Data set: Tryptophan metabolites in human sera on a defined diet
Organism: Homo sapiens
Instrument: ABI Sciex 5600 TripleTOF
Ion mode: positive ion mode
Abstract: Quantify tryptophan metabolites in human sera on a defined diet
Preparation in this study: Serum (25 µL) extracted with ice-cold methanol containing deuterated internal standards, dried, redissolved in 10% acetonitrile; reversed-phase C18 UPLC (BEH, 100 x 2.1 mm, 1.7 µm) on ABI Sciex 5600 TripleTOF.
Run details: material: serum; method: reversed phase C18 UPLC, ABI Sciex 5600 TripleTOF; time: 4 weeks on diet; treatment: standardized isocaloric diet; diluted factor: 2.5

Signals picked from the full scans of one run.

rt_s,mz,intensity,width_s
699,366.269,3.5e2,37
699,324.218,1.5e2,25
699,383.287,1.4e2,18
702,441.301,5.8e2,12
702,153.142,4.1e2,14
702,159.980,3.9e2,18
702,97.974,2.5e2,14
702,123.092,2.1e2,34
702,222.172,2.0e2,32
702,95.093,2.0e2,12
702,97.072,1.5e2,9
702,169.104,1.5e2,53
702,144.080,1.4e2,12
702,130.099,1.1e2,25
702,129.066,8.7e1,21
704,343.252,5.6e2,21
704,211.156,3.7e2,9
704,425.266,1.2e2,21
704,267.148,1.0e2,23
704,85.001,9.5e1,67
704,157.101,8.0e1,21
708,270.236,7.1e2,9
708,421.355,6.9e2,9
708,381.358,3.7e2,25
708,252.224,3.6e2,14
708,239.115,2.2e2,69
708,170.135,8.5e1,30
711,285.099,7.6e2,9
711,499.316,4.7e2,21
711,141.972,3.5e2,14
711,242.097,3.3e2,9
711,274.121,3.3e2,14
711,279.125,3.1e2,48
711,241.208,2.6e2,30
711,115.087,1.8e2,11
711,268.135,1.7e2,46
711,210.135,1.3e2,28
711,167.089,8.6e1,34
713,139.125,4.2e2,14
713,224.094,1.9e2,18
713,219.160,1.8e2,18
713,385.226,1.1e2,21
713,56.968,9.6e1,25
713,209.177,7.5e1,23
718,277.173,5.9e2,14
718,262.207,5.3e2,21
718,80.055,5.0e2,74
718,332.259,4.7e2,87
718,423.250,3.8e2,18
718,453.267,1.8e2,37
718,188.075,1.2e2,16
718,187.079,1.1e2,64
718,205.181,1.0e2,21
718,53.847,1.0e2,106
718,123.109,1.0e2,44
720,255.188,6.3e2,11
722,299.174,5.8e2,18
722,353.291,4.2e2,44
722,278.279,4.1e2,9
722,409.235,2.9e2,16
722,391.222,2.8e2,18
722,347.222,1.9e2,16
722,343.325,1.7e2,34
722,321.204,1.4e2,32
722,371.145,1.2e2,14
725,395.300,7.5e2,14
725,373.316,3.4e2,14
725,450.329,1.9e2,14
725,381.236,1.9e2,57
725,247.159,1.8e2,25
727,441.301,7.5e2,9
727,325.201,5.3e2,9
727,275.217,4.7e2,9
727,459.316,3.3e2,16
727,423.290,2.9e2,9
727,239.263,1.2e2,32
729,239.191,5.5e2,12
729,221.178,5.5e2,21
729,369.277,2.3e2,28
731,394.343,8.0e2,14
731,303.239,7.3e2,11
731,281.255,6.2e2,14
731,455.320,4.8e2,16
731,415.319,4.3e2,16
731,260.198,3.7e2,9
731,369.232,3.5e2,18
731,319.227,1.5e2,32
731,395.253,1.5e2,14
731,234.116,1.2e2,25
731,183.122,1.1e2,23
731,403.141,7.6e1,18
734,227.190,7.3e2,11
734,283.223,5.9e2,18
734,359.283,5.4e2,18
734,251.194,3.7e2,14
734,149.108,2.8e2,7
734,263.191,2.5e2,16
734,429.426,2.3e2,14
734,309.241,2.2e2,18
734,167.122,2.0e2,23
734,220.204,2.0e2,175
734,267.150,1.9e2,51
734,293.207,1.9e2,48
736,381.327,4.6e2,23
736,310.273,4.3e2,62
736,297.202,4.2e2,32
736,121.111,4.0e2,11
736,357.345,3.3e2,18
736,249.175,1.4e2,44
736,94.072,1.1e2,21
736,263.156,9.6e1,18
736,61.011,8.9e1,23
741,323.221,7.7e2,21
741,335.165,7.2e2,41
741,435.372,4.7e2,25
741,395.376,3.7e2,14
741,418.306,3.6e2,16
741,425.365,3.2e2,14
741,69.998,3.2e2,101
741,395.217,3.0e2,28
741,371.358,2.7e2,32
741,69.049,2.4e2,60
741,364.322,1.4e2,21
741,235.157,1.4e2,37
741,188.074,1.2e2,46
741,379.290,1.2e2,23
741,103.964,1.0e2,21
741,85.001,8.9e1,21
741,74.065,7.9e1,18
743,370.343,7.9e2,11
743,173.097,5.9e2,18
743,251.265,3.6e2,16
743,484.357,3.0e2,23
743,337.205,2.8e2,23
743,448.351,2.7e2,14
743,147.129,2.5e2,32
743,401.266,2.0e2,18
743,237.135,1.6e2,18
745,171.117,7.6e2,9
745,235.195,5.9e2,12
745,56.053,5.7e2,18
745,213.171,5.7e2,9
745,478.349,5.4e2,14
745,53.016,4.1e2,30
745,179.125,2.6e2,16
745,153.106,2.4e2,18
745,335.222,1.9e2,39
745,52.021,1.7e2,30
745,377.786,1.4e2,23
745,265.171,1.2e2,18
745,327.119,1.1e2,21
745,85.948,9.1e1,21
748,98.969,6.1e2,25
748,491.381,6.0e2,14
748,117.971,4.8e2,9
748,233.251,4.5e2,16
748,130.061,4.5e2,12
748,114.101,4.4e2,21
748,126.972,4.4e2,25
748,223.193,4.4e2,25
748,373.267,4.3e2,16
748,268.220,4.0e2,7
748,261.177,4.0e2,46
748,492.380,3.3e2,21
748,136.125,2.9e2,23
748,133.114,2.8e2,14
748,302.174,2.6e2,14
748,199.116,2.1e2,60
748,151.126,1.8e2,16
750,225.209,5.2e2,11
750,207.197,4.1e2,11
750,349.235,3.4e2,41
750,189.183,2.9e2,16
750,237.210,2.8e2,25
750,201.186,2.2e2,14
750,367.261,1.9e2,14
750,199.191,1.4e2,57
750,169.140,1.4e2,16
750,179.161,1.2e2,74
750,212.189,1.2e2,28
750,55.045,1.1e2,23
750,239.264,1.0e2,30
750,81.076,9.5e1,25
752,409.315,6.4e2,18
752,155.120,4.1e2,14
752,123.109,3.0e2,14
752,222.172,2.5e2,25
752,266.241,1.8e2,23
754,241.206,7.5e2,11
754,369.234,3.9e2,21
754,464.344,3.7e2,16
754,372.229,2.8e2,28
754,153.143,2.6e2,25
754,269.278,2.5e2,46
754,373.232,1.8e2,32
754,308.253,1.3e2,18
757,236.226,6.5e2,21
757,497.343,4.3e2,14
759,469.340,7.2e2,7
759,343.325,5.8e2,34
759,404.346,5.5e2,9
759,381.274,5.5e2,16
759,315.253,3.7e2,25
759,209.177,3.0e2,16
759,382.271,2.2e2,16
759,300.181,1.9e2,16
759,411.250,1.8e2,11
759,293.169,1.6e2,9
759,364.255,1.4e2,14
761,368.285,5.2e2,44
761,333.247,4.7e2,37
761,344.284,1.4e2,18
761,441.305,1.3e2,21
764,389.299,5.2e2,16
764,328.288,4.2e2,18
764,449.392,3.3e2,16
764,193.142,2.9e2,23
764,386.373,2.3e2,11
764,409.391,1.9e2,12
764,325.204,1.8e2,25
766,271.221,6.0e2,14
766,419.301,2.8e2,21
766,390.311,2.7e2,16
768,324.327,5.3e2,16
768,184.093,3.9e2,30
768,323.185,2.0e2,23
768,367.217,1.8e2,21
768,262.284,1.3e2,16
768,270.309,1.2e2,37
771,471.355,8.0e2,16
771,386.301,4.0e2,11
771,385.348,1.7e2,21
771,388.293,1.7e2,16
771,297.239,1.4e2,21
773,395.349,7.2e2,11
773,252.261,5.9e2,16
773,280.296,5.7e2,16
773,456.409,5.1e2,14
773,439.380,4.9e2,11
773,315.309,4.7e2,25
773,409.271,3.5e2,18
773,387.291,2.0e2,11
773,355.153,1.8e2,83
773,234.117,1.3e2,30
775,495.319,5.8e2,14
775,214.203,5.1e2,11
775,412.380,4.8e2,14
775,396.290,2.7e2,21
775,370.299,2.4e2,25
775,307.188,1.8e2,37
775,296.221,1.8e2,18
775,297.202,1.2e2,11
777,269.205,3.9e2,23
777,311.183,1.8e2,46
777,277.174,1.8e2,55
777,479.394,1.5e2,16
777,215.149,1.5e2,30
777,330.302,1.4e2,21
777,215.204,1.4e2,23
777,351.347,1.3e2,14
780,329.271,8.0e2,11
780,340.317,3.4e2,18
780,497.407,3.0e2,23
780,276.264,3.0e2,14
780,351.222,2.9e2,39
780,371.363,2.5e2,60
780,465.503,1.1e2,23
782,493.382,7.4e2,12
782,239.227,6.8e2,12
782,425.267,5.1e2,7
782,177.145,3.8e2,11
782,227.189,3.7e2,9
782,296.256,2.6e2,14
782,395.288,2.2e2,18
782,203.200,1.9e2,30
782,379.220,1.6e2,21
782,149.147,1.3e2,48
784,419.370,3.8e2,16
784,353.284,3.1e2,16
784,393.261,2.4e2,32
784,447.290,2.3e2,18
784,365.318,1.9e2,14
784,430.429,1.8e2,18
787,225.210,2.0e2,25
787,323.223,1.1e2,11
789,386.307,6.9e2,9
789,108.090,5.5e2,32
789,403.801,4.8e2,9
789,352.288,4.7e2,41
789,357.847,4.5e2,39
789,227.226,4.4e2,14
789,398.812,4.2e2,37
789,291.190,3.8e2,14
789,399.313,3.7e2,18
789,436.341,3.5e2,9
789,135.129,3.4e2,32
789,378.314,2.5e2,18
789,343.829,1.9e2,78
789,350.337,1.9e2,32
789,100.965,1.9e2,25
791,491.363,6.3e2,11
791,492.370,5.9e2,9
791,285.237,4.8e2,11
791,383.350,4.2e2,18
791,400.822,3.4e2,11
791,349.229,3.2e2,28
791,299.330,2.4e2,21
791,371.287,2.4e2,9
791,377.314,2.3e2,11
791,459.388,2.2e2,28
791,309.204,2.0e2,9
791,111.126,1.5e2,16
791,365.278,1.5e2,18
791,376.297,1.4e2,18
791,207.196,1.3e2,11
794,219.198,5.4e2,25
794,416.269,5.4e2,21
794,282.277,4.9e2,7
794,359.265,4.0e2,21
794,309.241,3.4e2,48
794,351.258,3.1e2,28
794,300.327,2.7e2,18
794,331.229,2.7e2,37
794,277.209,2.0e2,41
794,409.311,2.0e2,21
794,199.190,2.0e2,37
794,467.370,1.7e2,48
794,371.146,1.5e2,44
796,363.293,6.4e2,18
796,213.171,4.0e2,21
796,259.196,3.0e2,37
796,265.209,3.0e2,25
796,164.160,1.6e2,14
796,321.280,1.0e2,14
798,261.176,5.1e2,34
798,305.193,4.0e2,97
798,356.336,2.8e2,28
798,55.011,2.6e2,53
798,365.235,1.8e2,32
800,155.121,6.4e2,16
800,223.137,6.0e2,7
800,450.354,5.2e2,18
800,307.224,5.0e2,16
800,255.224,4.6e2,18
800,236.192,4.4e2,30
800,332.249,4.1e2,7
800,109.110,3.9e2,21
800,153.107,3.6e2,14
800,343.229,3.1e2,11
800,163.164,2.9e2,18
800,276.263,2.7e2,21
800,293.207,2.6e2,67
800,150.142,2.5e2,46
800,443.381,2.4e2,21
800,147.130,2.3e2,39
800,300.181,2.1e2,39
800,241.280,2.0e2,37
800,208.191,1.9e2,16
800,199.115,1.8e2,12
800,115.974,1.6e2,14
803,495.895,7.6e2,9
803,465.362,7.4e2,14
803,319.231,3.9e2,16
803,487.881,3.5e2,16
803,84.003,1.7e2,74
803,321.241,1.6e2,32
803,188.074,1.1e2,18
805,453.398,7.5e2,12
805,483.356,7.2e2,12
805,263.232,7.1e2,11
805,318.229,7.1e2,12
805,281.205,5.3e2,14
805,172.150,5.1e2,14
805,421.339,5.1e2,18
805,470.427,4.8e2,9
805,337.240,4.7e2,18
805,449.306,3.2e2,18
805,303.230,2.3e2,14
805,237.175,2.0e2,28
805,188.147,1.6e2,25
805,121.112,1.4e2,14
807,419.365,4.4e2,34
807,298.308,3.1e2,16
807,399.816,2.8e2,18
807,253.244,2.5e2,9
807,369.312,1.3e2,16
810,408.332,3.4e2,14
810,251.228,3.1e2,60
810,414.282,2.6e2,28
812,251.194,6.4e2,11
812,377.297,6.2e2,14
812,385.804,6.2e2,34
812,367.252,6.0e2,11
812,373.318,4.7e2,28
812,179.161,2.7e2,28
812,384.366,2.4e2,25
812,95.093,1.7e2,71
812,396.285,1.5e2,18
812,283.213,1.4e2,18
812,336.165,1.0e2,14
